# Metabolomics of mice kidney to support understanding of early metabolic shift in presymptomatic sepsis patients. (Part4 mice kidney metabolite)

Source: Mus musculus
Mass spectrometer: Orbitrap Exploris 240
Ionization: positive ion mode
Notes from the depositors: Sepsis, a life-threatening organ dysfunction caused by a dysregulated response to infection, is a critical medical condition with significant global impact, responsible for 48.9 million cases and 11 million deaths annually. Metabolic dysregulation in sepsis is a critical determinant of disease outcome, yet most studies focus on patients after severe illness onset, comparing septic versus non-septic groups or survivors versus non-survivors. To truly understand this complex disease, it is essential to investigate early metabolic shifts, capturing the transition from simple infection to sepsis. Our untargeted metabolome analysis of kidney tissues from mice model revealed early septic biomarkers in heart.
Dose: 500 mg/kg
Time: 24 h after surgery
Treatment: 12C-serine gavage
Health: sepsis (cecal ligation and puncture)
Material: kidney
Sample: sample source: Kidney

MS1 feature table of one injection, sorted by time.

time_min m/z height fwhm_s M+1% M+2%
5.27 201.123 3.8e5 3 - -
5.27 171.113 3.6e5 3 - -
5.27 282.143 2.8e5 3 - -
5.28 455.749 1.6e6 3 48 -
5.28 365.222 8.1e5 3 37 -
5.28 244.111 4.7e5 3 - -
5.29 359.240 9.7e5 3 17 -
5.29 80.049 6.3e5 109 - -
5.29 578.628 4.7e5 3 79 -
5.29 245.100 4.7e5 23 - -
5.29 359.553 4.0e5 3 46 -
5.29 464.235 3.8e5 3 - -
5.29 188.165 3.7e5 3 - -
5.29 551.312 3.6e5 3 57 -
5.29 538.826 3.4e5 3 - -
5.29 283.176 3.1e5 3 - -
5.30 253.118 2.0e6 3 13 -
5.30 235.111 1.9e6 3 11 -
5.30 346.197 9.4e5 3 16 -
5.30 387.272 6.9e5 3 - -
5.30 337.136 3.9e5 5 13 -
5.30 333.192 3.1e5 3 - -
5.30 146.081 3.1e5 3 - -
5.30 344.703 2.5e5 3 - -
5.31 132.102 9.0e5 3 - -
5.31 365.128 7.8e5 3 21 -
5.31 533.236 5.1e5 3 - -
5.31 580.350 4.1e5 3 61 -
5.31 409.221 3.9e5 3 - -
5.31 245.150 3.7e5 3 - -
5.31 201.073 3.6e5 3 - -
5.31 387.236 3.4e5 3 51 -
5.31 276.108 2.7e5 9 - -
5.33 239.137 1.1e6 3 - -
5.33 118.086 1.0e6 17 - -
5.33 433.302 7.3e5 3 - -
5.33 536.191 6.7e5 3 29 -
5.33 402.246 6.5e5 3 16 -
5.33 328.198 5.8e5 3 40 -
5.33 320.175 4.7e5 3 - -
